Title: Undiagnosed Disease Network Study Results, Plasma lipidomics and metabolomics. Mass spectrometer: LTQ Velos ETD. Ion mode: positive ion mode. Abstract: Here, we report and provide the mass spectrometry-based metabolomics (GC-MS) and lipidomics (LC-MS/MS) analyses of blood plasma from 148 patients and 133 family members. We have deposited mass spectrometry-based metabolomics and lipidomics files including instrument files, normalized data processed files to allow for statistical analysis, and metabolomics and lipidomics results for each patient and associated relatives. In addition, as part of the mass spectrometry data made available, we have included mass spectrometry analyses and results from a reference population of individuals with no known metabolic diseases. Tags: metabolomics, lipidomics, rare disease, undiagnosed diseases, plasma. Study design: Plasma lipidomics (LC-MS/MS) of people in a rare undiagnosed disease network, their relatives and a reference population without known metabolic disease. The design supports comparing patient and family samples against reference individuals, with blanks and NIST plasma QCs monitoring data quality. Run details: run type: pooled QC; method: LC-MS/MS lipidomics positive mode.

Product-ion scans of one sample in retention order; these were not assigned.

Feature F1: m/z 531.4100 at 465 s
| m/z | rel. int. |
|---|---|
| 184.0922 | 262 |
| 185.0487 | 83 |
| 186.0684 | 32 |
| 512.4613 | 999 |
| 513.4271 | 564 |

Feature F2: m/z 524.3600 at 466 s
| m/z | rel. int. |
|---|---|
| 184.0802 | 213 |
| 185.0753 | 61 |
| 505.3947 | 999 |
| 506.2910 | 243 |

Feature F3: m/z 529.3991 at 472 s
| m/z | rel. int. |
|---|---|
| 104.1070 | 403 |
| 105.1102 | 88 |
| 184.0737 | 999 |
| 185.0772 | 231 |
| 512.3928 | 101 |

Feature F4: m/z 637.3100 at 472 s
| m/z | rel. int. |
|---|---|
| 337.0248 | 33 |
| 393.0877 | 111 |
| 525.1821 | 308 |
| 526.1855 | 70 |
| 581.2443 | 999 |
| 582.2480 | 276 |
| 637.3078 | 266 |

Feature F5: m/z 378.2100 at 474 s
| m/z | rel. int. |
|---|---|
| 89.0957 | 63 |
| 95.0986 | 117 |
| 97.0918 | 320 |
| 99.0434 | 478 |
| 101.1364 | 259 |
| 113.1197 | 260 |
| 115.1026 | 401 |
| 133.1551 | 65 |
| 139.0915 | 88 |
| 141.1360 | 170 |
| 142.1102 | 51 |
| 155.1144 | 122 |
| 157.1787 | 535 |
| 159.1412 | 63 |
| 165.0557 | 53 |
| 174.1935 | 65 |
| 191.1880 | 49 |
| 195.2389 | 443 |
| 196.2082 | 118 |
| 227.1467 | 74 |
| 231.1737 | 108 |
| 235.2593 | 52 |
| 248.2259 | 264 |
| 279.2421 | 71 |
| 295.2885 | 53 |
| 301.2602 | 71 |
| 317.6572 | 99 |
| 319.3269 | 51 |
| 320.2702 | 107 |
| 322.3980 | 54 |
| 332.3178 | 61 |
| 342.2271 | 157 |
| 343.2807 | 218 |
| 359.3357 | 208 |
| 360.3129 | 965 |
| 361.2211 | 999 |

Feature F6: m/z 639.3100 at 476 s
| m/z | rel. int. |
|---|---|
| 337.0240 | 30 |
| 393.0868 | 48 |
| 394.0900 | 91 |
| 395.0918 | 69 |
| 526.1840 | 157 |
| 527.1869 | 294 |
| 582.2464 | 274 |
| 583.2493 | 999 |
| 639.3126 | 151 |

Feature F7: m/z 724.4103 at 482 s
| m/z | rel. int. |
|---|---|
| 310.2555 | 109 |
| 311.2603 | 125 |
| 361.3706 | 97 |
| 423.3110 | 99 |
| 435.5111 | 108 |
| 441.3827 | 101 |
| 454.3085 | 109 |
| 483.3808 | 106 |
| 517.4285 | 331 |
| 534.4621 | 100 |
| 538.4532 | 97 |
| 574.6531 | 165 |
| 577.5031 | 177 |
| 581.3049 | 106 |
| 593.5156 | 103 |
| 594.4509 | 217 |
| 618.1392 | 239 |
| 621.4874 | 126 |
| 643.4713 | 97 |
| 647.4858 | 152 |
| 648.5072 | 210 |
| 662.8148 | 164 |
| 663.5338 | 269 |
| 664.4858 | 441 |
| 665.4937 | 146 |
| 666.4771 | 293 |
| 674.8860 | 162 |
| 680.5542 | 114 |
| 688.5301 | 147 |
| 689.5558 | 378 |
| 690.7487 | 192 |
| 692.5974 | 188 |
| 705.8206 | 385 |
| 706.6809 | 999 |
| 707.5831 | 693 |
| 715.9261 | 361 |

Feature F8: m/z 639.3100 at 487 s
| m/z | rel. int. |
|---|---|
| 393.0874 | 51 |
| 394.0897 | 70 |
| 395.0921 | 76 |
| 526.1844 | 146 |
| 527.1870 | 303 |
| 582.2462 | 208 |
| 583.2495 | 999 |
| 639.3122 | 158 |

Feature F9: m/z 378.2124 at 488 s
| m/z | rel. int. |
|---|---|
| 99.0929 | 356 |
| 101.1313 | 140 |
| 111.0834 | 179 |
| 113.1298 | 271 |
| 115.1369 | 289 |
| 123.1219 | 178 |
| 125.0953 | 82 |
| 133.0669 | 70 |
| 135.0016 | 61 |
| 137.1039 | 95 |
| 139.0957 | 68 |
| 141.0984 | 128 |
| 142.0345 | 61 |
| 151.1367 | 57 |
| 155.1629 | 72 |
| 157.0932 | 339 |
| 169.1958 | 47 |
| 179.1472 | 81 |
| 192.2380 | 61 |
| 195.1259 | 217 |
| 196.2416 | 78 |
| 248.1562 | 235 |
| 279.2209 | 74 |
| 290.2599 | 66 |
| 318.1104 | 187 |
| 319.2924 | 77 |
| 320.3673 | 70 |
| 327.2002 | 61 |
| 331.3192 | 45 |
| 334.2524 | 45 |
| 342.4073 | 46 |
| 343.2845 | 138 |
| 359.3891 | 231 |
| 360.3209 | 999 |
| 361.2604 | 782 |
| 363.2751 | 44 |

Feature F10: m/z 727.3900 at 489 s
| m/z | rel. int. |
|---|---|
| 369.1827 | 89 |
| 613.2697 | 322 |
| 614.2745 | 54 |
| 669.3318 | 999 |
| 670.3367 | 200 |
| 727.3858 | 388 |

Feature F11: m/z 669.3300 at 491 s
| m/z | rel. int. |
|---|---|
| 557.4023 | 152 |
| 612.8331 | 76 |
| 613.4841 | 999 |

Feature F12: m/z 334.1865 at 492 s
| m/z | rel. int. |
|---|---|
| 95.1192 | 88 |
| 97.0704 | 282 |
| 99.0120 | 183 |
| 101.0500 | 380 |
| 109.0794 | 220 |
| 111.1119 | 121 |
| 113.1300 | 169 |
| 115.1045 | 124 |
| 125.1130 | 54 |
| 131.0668 | 47 |
| 139.0839 | 92 |
| 148.9818 | 200 |
| 151.1252 | 54 |
| 153.1489 | 65 |
| 155.1770 | 88 |
| 157.1412 | 166 |
| 159.1681 | 48 |
| 167.1471 | 79 |
| 169.1835 | 257 |
| 171.0562 | 293 |
| 173.2168 | 88 |
| 177.1735 | 54 |
| 187.1082 | 85 |
| 204.0839 | 58 |
| 215.1901 | 181 |
| 243.0946 | 60 |
| 257.2051 | 103 |
| 260.2238 | 58 |
| 274.2997 | 79 |
| 289.2378 | 48 |
| 292.2130 | 103 |
| 298.1164 | 105 |
| 299.1662 | 356 |
| 306.2422 | 73 |
| 316.2426 | 597 |
| 317.1138 | 999 |

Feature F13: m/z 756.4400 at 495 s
| m/z | rel. int. |
|---|---|
| 133.0859 | 79 |
| 184.0738 | 82 |
| 369.1823 | 160 |
| 557.2041 | 73 |
| 613.2692 | 482 |
| 669.3320 | 999 |
| 756.4431 | 120 |

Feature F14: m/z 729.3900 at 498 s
| m/z | rel. int. |
|---|---|
| 599.3521 | 39 |
| 669.4602 | 122 |
| 670.3820 | 687 |
| 671.3666 | 999 |

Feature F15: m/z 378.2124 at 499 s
| m/z | rel. int. |
|---|---|
| 85.1156 | 97 |
| 99.0681 | 381 |
| 109.0732 | 75 |
| 113.0595 | 279 |
| 115.1402 | 369 |
| 125.1101 | 88 |
| 131.0459 | 83 |
| 133.1252 | 110 |
| 137.1186 | 96 |
| 139.0070 | 90 |
| 141.1298 | 224 |
| 155.2000 | 115 |
| 157.0583 | 530 |
| 159.0982 | 59 |
| 166.1376 | 61 |
| 171.1865 | 78 |
| 193.1920 | 59 |
| 195.1877 | 165 |
| 196.1829 | 86 |
| 208.1784 | 56 |
| 227.2614 | 58 |
| 231.0801 | 60 |
| 248.1448 | 368 |
| 271.3041 | 65 |
| 272.2661 | 59 |
| 318.1997 | 661 |
| 319.2869 | 684 |
| 320.3382 | 165 |
| 332.2663 | 83 |
| 333.2695 | 57 |
| 334.3369 | 64 |
| 342.3044 | 190 |
| 343.2415 | 207 |
| 360.2622 | 779 |
| 361.1847 | 999 |
| 369.2591 | 62 |

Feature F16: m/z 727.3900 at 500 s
| m/z | rel. int. |
|---|---|
| 183.8209 | 32 |
| 369.1849 | 86 |
| 421.9582 | 30 |
| 613.2703 | 282 |
| 669.3325 | 999 |
| 727.3855 | 406 |

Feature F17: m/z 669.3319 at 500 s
| m/z | rel. int. |
|---|---|
| 181.0262 | 205 |
| 189.0314 | 37 |
| 227.0473 | 36 |
| 245.0941 | 82 |
| 283.1097 | 118 |
| 313.1202 | 315 |
| 339.1729 | 30 |
| 369.1829 | 999 |
| 383.1989 | 31 |
| 501.1449 | 40 |
| 557.2075 | 519 |
| 613.2698 | 806 |
| 669.3321 | 324 |

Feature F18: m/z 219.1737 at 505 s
| m/z | rel. int. |
|---|---|
| 107.1228 | 74 |
| 121.1365 | 57 |
| 135.1106 | 92 |
| 147.0910 | 15 |
| 149.1905 | 130 |
| 159.0694 | 284 |
| 173.1949 | 116 |
| 175.0908 | 104 |
| 176.2028 | 13 |
| 177.1293 | 175 |
| 178.1223 | 44 |
| 188.7871 | 15 |
| 191.2034 | 151 |
| 201.1068 | 442 |
| 201.9010 | 30 |
| 203.2118 | 72 |
| 217.1270 | 19 |
| 219.1768 | 999 |

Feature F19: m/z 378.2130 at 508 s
| m/z | rel. int. |
|---|---|
| 97.0647 | 42 |
| 99.0439 | 78 |
| 123.0802 | 30 |
| 318.2107 | 103 |
| 319.1944 | 999 |
| 336.2245 | 32 |
| 337.2056 | 65 |

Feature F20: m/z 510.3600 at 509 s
| m/z | rel. int. |
|---|---|
| 104.1259 | 50 |
| 105.0879 | 50 |
| 184.0900 | 221 |
| 198.0879 | 46 |
| 450.4042 | 43 |
| 491.4997 | 37 |
| 492.3814 | 999 |
| 493.3634 | 163 |

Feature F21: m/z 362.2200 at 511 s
| m/z | rel. int. |
|---|---|
| 95.1024 | 63 |
| 97.0976 | 96 |
| 99.1064 | 173 |
| 113.1493 | 136 |
| 115.0734 | 87 |
| 123.1356 | 87 |
| 131.0941 | 33 |
| 132.0952 | 54 |
| 139.0661 | 43 |
| 141.1777 | 40 |
| 157.1081 | 122 |
| 169.0396 | 35 |
| 171.1668 | 33 |
| 232.0531 | 53 |
| 259.1159 | 30 |
| 264.2040 | 32 |
| 285.2272 | 55 |
| 287.1394 | 39 |
| 303.2023 | 190 |
| 311.0980 | 32 |
| 317.1933 | 40 |
| 318.1875 | 36 |
| 320.0875 | 34 |
| 326.1567 | 40 |
| 327.2441 | 141 |
| 334.3530 | 45 |
| 344.1501 | 353 |
| 345.1886 | 999 |

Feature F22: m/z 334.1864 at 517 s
| m/z | rel. int. |
|---|---|
| 97.0497 | 218 |
| 99.0714 | 206 |
| 101.0253 | 276 |
| 113.1537 | 151 |
| 115.1450 | 244 |
| 123.1253 | 73 |
| 131.1204 | 55 |
| 137.1730 | 49 |
| 139.1701 | 100 |
| 141.1196 | 68 |
| 149.1309 | 91 |
| 153.1837 | 43 |
| 155.1187 | 39 |
| 157.1574 | 185 |
| 167.0519 | 145 |
| 169.1172 | 233 |
| 171.0640 | 181 |
| 187.1458 | 93 |
| 189.1053 | 38 |
| 193.0215 | 54 |
| 202.1511 | 43 |
| 204.2510 | 70 |
| 205.2035 | 62 |
| 215.2584 | 241 |
| 243.1647 | 61 |
| 257.0301 | 47 |
| 271.2240 | 74 |
| 272.2747 | 50 |
| 273.9012 | 194 |
| 276.2928 | 63 |
| 288.2488 | 79 |
| 290.1288 | 76 |
| 299.1744 | 120 |
| 306.3168 | 42 |
| 316.2439 | 793 |
| 317.1788 | 999 |

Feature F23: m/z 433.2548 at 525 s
| m/z | rel. int. |
|---|---|
| 153.0538 | 34 |
| 303.1944 | 53 |
| 319.0681 | 33 |
| 321.0089 | 41 |
| 345.2108 | 57 |
| 373.0534 | 89 |
| 375.3162 | 69 |
| 377.0964 | 32 |
| 387.4199 | 57 |
| 389.1553 | 47 |
| 391.0480 | 35 |
| 397.2036 | 111 |
| 398.3303 | 33 |
| 401.3465 | 62 |
| 405.4681 | 56 |
| 414.3833 | 100 |
| 415.3393 | 999 |
| 416.2370 | 460 |
| 424.4991 | 39 |

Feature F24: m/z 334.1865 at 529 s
| m/z | rel. int. |
|---|---|
| 101.1217 | 358 |
| 109.1451 | 222 |
| 111.1087 | 75 |
| 113.0535 | 186 |
| 115.1191 | 267 |
| 123.1418 | 92 |
| 125.1287 | 84 |
| 141.1105 | 74 |
| 143.0830 | 59 |
| 149.1490 | 101 |
| 151.1521 | 59 |
| 155.0962 | 99 |
| 157.1628 | 293 |
| 167.1947 | 109 |
| 169.1590 | 317 |
| 171.1003 | 312 |
| 181.1746 | 55 |
| 183.1686 | 68 |
| 187.2300 | 49 |
| 204.2237 | 70 |
| 215.2137 | 286 |
| 225.1667 | 80 |
| 243.2455 | 64 |
| 246.3078 | 59 |
| 257.2162 | 78 |
| 272.2336 | 69 |
| 274.1978 | 196 |
| 274.8416 | 49 |
| 276.2791 | 62 |
| 277.2962 | 56 |
| 289.3357 | 53 |
| 298.3586 | 96 |
| 299.1558 | 153 |
| 306.3201 | 123 |
| 316.2433 | 723 |
| 317.1887 | 999 |

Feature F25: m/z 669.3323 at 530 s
| m/z | rel. int. |
|---|---|
| 181.0264 | 188 |
| 227.0473 | 33 |
| 245.0942 | 77 |
| 283.1100 | 119 |
| 313.1205 | 313 |
| 369.1832 | 999 |
| 383.1992 | 37 |
| 501.1444 | 45 |
| 557.2078 | 549 |
| 613.2703 | 937 |
| 669.3325 | 429 |

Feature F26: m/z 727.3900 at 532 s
| m/z | rel. int. |
|---|---|
| 184.1386 | 292 |
| 251.2300 | 213 |
| 293.1131 | 211 |
| 295.2438 | 310 |
| 309.2802 | 247 |
| 325.2576 | 223 |
| 339.1945 | 219 |
| 367.1609 | 379 |
| 381.2731 | 256 |
| 395.2561 | 293 |
| 411.2245 | 239 |
| 425.3141 | 288 |
| 441.2772 | 202 |
| 465.2803 | 207 |
| 467.3350 | 315 |
| 468.9628 | 210 |
| 481.2308 | 370 |
| 483.2521 | 244 |
| 511.4182 | 210 |
| 525.3430 | 270 |
| 537.3870 | 321 |
| 539.3924 | 230 |
| 597.3818 | 999 |
| 629.3605 | 313 |
| 639.4263 | 628 |
| 640.4796 | 205 |
| 653.5547 | 290 |
| 667.4172 | 715 |
| 668.5675 | 244 |
| 669.4307 | 834 |
| 683.4847 | 406 |
| 691.4189 | 306 |
| 708.7874 | 381 |
| 709.6459 | 835 |
| 710.6602 | 246 |
| 718.3924 | 252 |

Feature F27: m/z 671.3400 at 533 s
| m/z | rel. int. |
|---|---|
| 181.0262 | 256 |
| 182.0293 | 59 |
| 189.0320 | 35 |
| 197.0572 | 42 |
| 227.0476 | 30 |
| 245.0939 | 90 |
| 246.0976 | 49 |
| 283.1100 | 93 |
| 284.1133 | 83 |
| 285.1146 | 33 |
| 313.1203 | 254 |
| 314.1238 | 231 |
| 315.1263 | 74 |
| 363.1722 | 112 |
| 369.1830 | 635 |
| 370.1866 | 999 |
| 371.1891 | 406 |
| 384.2007 | 31 |
| 419.2348 | 47 |
| 502.1505 | 36 |
| 557.2072 | 148 |
| 558.2101 | 531 |
| 559.2126 | 418 |
| 575.3493 | 40 |
| 613.2701 | 112 |
| 614.2729 | 891 |
| 615.2763 | 887 |

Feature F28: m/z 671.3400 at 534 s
| m/z | rel. int. |
|---|---|
| 369.2260 | 40 |
| 370.2069 | 55 |
| 558.3074 | 48 |
| 575.4199 | 91 |
| 593.4465 | 166 |
| 613.6414 | 209 |
| 614.4265 | 999 |
| 615.2930 | 496 |
| 621.3772 | 45 |
| 639.3824 | 103 |
| 653.3824 | 55 |

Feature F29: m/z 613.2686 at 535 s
| m/z | rel. int. |
|---|---|
| 181.0263 | 69 |
| 189.0314 | 47 |
| 227.0474 | 57 |
| 245.0942 | 83 |
| 283.1100 | 134 |
| 313.1205 | 999 |
| 369.1832 | 297 |
| 501.1449 | 86 |
| 557.2078 | 807 |
| 613.2702 | 350 |

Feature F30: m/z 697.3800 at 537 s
| m/z | rel. int. |
|---|---|
| 295.1462 | 125 |
| 311.3368 | 173 |
| 321.3043 | 104 |
| 323.2402 | 139 |
| 325.3050 | 137 |
| 337.2120 | 144 |
| 351.3000 | 104 |
| 365.3090 | 123 |
| 379.2182 | 156 |
| 381.1903 | 139 |
| 395.1145 | 126 |
| 408.9836 | 98 |
| 425.3102 | 131 |
| 437.2850 | 98 |
| 439.4427 | 141 |
| 451.2885 | 135 |
| 453.3741 | 153 |
| 465.4313 | 106 |
| 469.4025 | 113 |
| 507.3153 | 112 |
| 509.0501 | 179 |
| 525.2701 | 148 |
| 567.3534 | 481 |
| 593.4745 | 98 |
| 609.4158 | 258 |
| 623.5380 | 142 |
| 636.5859 | 119 |
| 637.4111 | 334 |
| 638.6024 | 130 |
| 639.4470 | 610 |
| 651.5853 | 107 |
| 653.3422 | 111 |
| 679.0074 | 316 |
| 679.6179 | 906 |
| 680.5436 | 999 |
| 688.7728 | 166 |

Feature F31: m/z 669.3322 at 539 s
| m/z | rel. int. |
|---|---|
| 181.0263 | 183 |
| 189.0315 | 32 |
| 227.0474 | 32 |
| 245.0940 | 79 |
| 283.1100 | 116 |
| 313.1204 | 310 |
| 339.1732 | 31 |
| 369.1830 | 999 |
| 383.1989 | 34 |
| 501.1452 | 43 |
| 557.2075 | 561 |
| 613.2699 | 928 |
| 669.3323 | 408 |

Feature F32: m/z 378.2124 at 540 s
| m/z | rel. int. |
|---|---|
| 89.0053 | 48 |
| 95.0974 | 49 |
| 97.0367 | 214 |
| 99.0840 | 268 |
| 101.1117 | 97 |
| 111.0393 | 198 |
| 113.0135 | 244 |
| 115.1164 | 222 |
| 123.1193 | 114 |
| 137.1292 | 55 |
| 139.0813 | 44 |
| 141.1038 | 163 |
| 142.0019 | 42 |
| 153.1760 | 50 |
| 155.1737 | 63 |
| 157.0677 | 340 |
| 158.9465 | 68 |
| 171.2051 | 81 |
| 179.1628 | 63 |
| 195.0940 | 60 |
| 220.2156 | 42 |
| 231.1086 | 109 |
| 239.2301 | 42 |
| 246.2564 | 40 |
| 248.2277 | 207 |
| 289.7253 | 44 |
| 318.1993 | 145 |
| 320.2013 | 70 |
| 332.3981 | 60 |
| 336.2742 | 43 |
| 342.3785 | 124 |
| 343.2968 | 180 |
| 354.8535 | 46 |
| 360.1134 | 999 |
| 361.2179 | 591 |
| 363.3253 | 51 |

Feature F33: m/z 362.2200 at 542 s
| m/z | rel. int. |
|---|---|
| 95.1075 | 31 |
| 97.0732 | 127 |
| 99.1041 | 151 |
| 101.0850 | 79 |
| 111.1127 | 62 |
| 113.0781 | 130 |
| 115.1494 | 86 |
| 123.0796 | 123 |
| 132.1742 | 75 |
| 137.0472 | 47 |
| 141.0813 | 50 |
| 151.1719 | 38 |
| 157.1446 | 174 |
| 181.1614 | 56 |
| 182.9799 | 33 |
| 215.1488 | 56 |
| 227.1474 | 35 |
| 231.2401 | 37 |
| 232.2783 | 41 |
| 243.1627 | 51 |
| 260.2150 | 33 |
| 277.2607 | 32 |
| 285.1670 | 48 |
| 302.2953 | 40 |
| 311.2199 | 38 |
| 326.2661 | 49 |
| 327.2221 | 152 |
| 344.3972 | 370 |
| 345.2309 | 999 |

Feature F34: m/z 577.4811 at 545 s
| m/z | rel. int. |
|---|---|
| 279.2365 | 82 |
| 375.3271 | 87 |
| 391.3560 | 48 |
| 401.4482 | 30 |
| 419.3689 | 46 |
| 433.4017 | 39 |
| 435.3545 | 38 |
| 523.5019 | 75 |
| 541.5095 | 274 |
| 558.5255 | 48 |
| 559.5053 | 999 |
| 568.8411 | 40 |
| 577.4772 | 817 |

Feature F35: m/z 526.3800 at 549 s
| m/z | rel. int. |
|---|---|
| 184.0782 | 340 |
| 185.0613 | 121 |
| 186.1020 | 54 |
| 506.5497 | 45 |
| 507.4657 | 999 |
| 508.4369 | 959 |

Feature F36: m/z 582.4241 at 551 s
| m/z | rel. int. |
|---|---|
| 524.3854 | 999 |
| 526.3681 | 30 |
| 564.3982 | 58 |
| 565.4390 | 314 |

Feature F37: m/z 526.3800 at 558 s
| m/z | rel. int. |
|---|---|
| 184.0932 | 180 |
| 185.1051 | 62 |
| 186.0931 | 46 |
| 506.4373 | 38 |
| 507.4965 | 163 |
| 508.4559 | 999 |
| 509.4585 | 121 |

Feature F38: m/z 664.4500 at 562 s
| m/z | rel. int. |
|---|---|
| 184.0534 | 999 |
| 608.4568 | 46 |
| 646.5059 | 31 |
| 647.4354 | 36 |

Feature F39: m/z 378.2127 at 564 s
| m/z | rel. int. |
|---|---|
| 85.0633 | 97 |
| 95.1284 | 120 |
| 97.0891 | 262 |
| 99.0906 | 447 |
| 101.0586 | 180 |
| 111.1078 | 221 |
| 113.1433 | 208 |
| 115.1531 | 266 |
| 123.1311 | 178 |
| 125.1075 | 80 |
| 139.1418 | 110 |
| 142.0811 | 119 |
| 155.1782 | 86 |
| 157.0699 | 403 |
| 159.1944 | 67 |
| 195.2153 | 111 |
| 196.9437 | 55 |
| 215.1777 | 58 |
| 248.1434 | 264 |
| 258.2406 | 57 |
| 289.3081 | 59 |
| 290.2636 | 112 |
| 311.2055 | 58 |
| 318.1723 | 317 |
| 320.2530 | 65 |
| 325.1873 | 60 |
| 332.3359 | 83 |
| 333.2607 | 67 |
| 336.3118 | 70 |
| 342.2581 | 109 |
| 343.2735 | 299 |
| 346.2895 | 64 |
| 350.3387 | 68 |
| 359.3120 | 294 |
| 360.2684 | 999 |
| 361.2326 | 912 |

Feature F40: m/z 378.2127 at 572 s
| m/z | rel. int. |
|---|---|
| 99.0702 | 285 |
| 109.1422 | 82 |
| 111.1078 | 83 |
| 113.0360 | 170 |
| 115.0332 | 332 |
| 121.0969 | 47 |
| 123.1114 | 149 |
| 125.1551 | 76 |
| 127.1589 | 48 |
| 137.1346 | 47 |
| 139.1753 | 47 |
| 141.1741 | 165 |
| 157.1323 | 340 |
| 159.1084 | 81 |
| 169.2189 | 44 |
| 171.1194 | 110 |
| 173.2050 | 55 |
| 185.2044 | 47 |
| 195.1847 | 94 |
| 231.1507 | 88 |
| 248.1925 | 191 |
| 262.2720 | 47 |
| 271.2274 | 50 |
| 290.1592 | 52 |
| 301.1710 | 120 |
| 315.2039 | 43 |
| 318.2387 | 198 |
| 327.2617 | 50 |
| 332.3285 | 48 |
| 334.4093 | 64 |
| 336.2488 | 48 |
| 343.2840 | 138 |
| 350.3335 | 60 |
| 359.4342 | 142 |
| 360.3096 | 999 |
| 361.2547 | 757 |
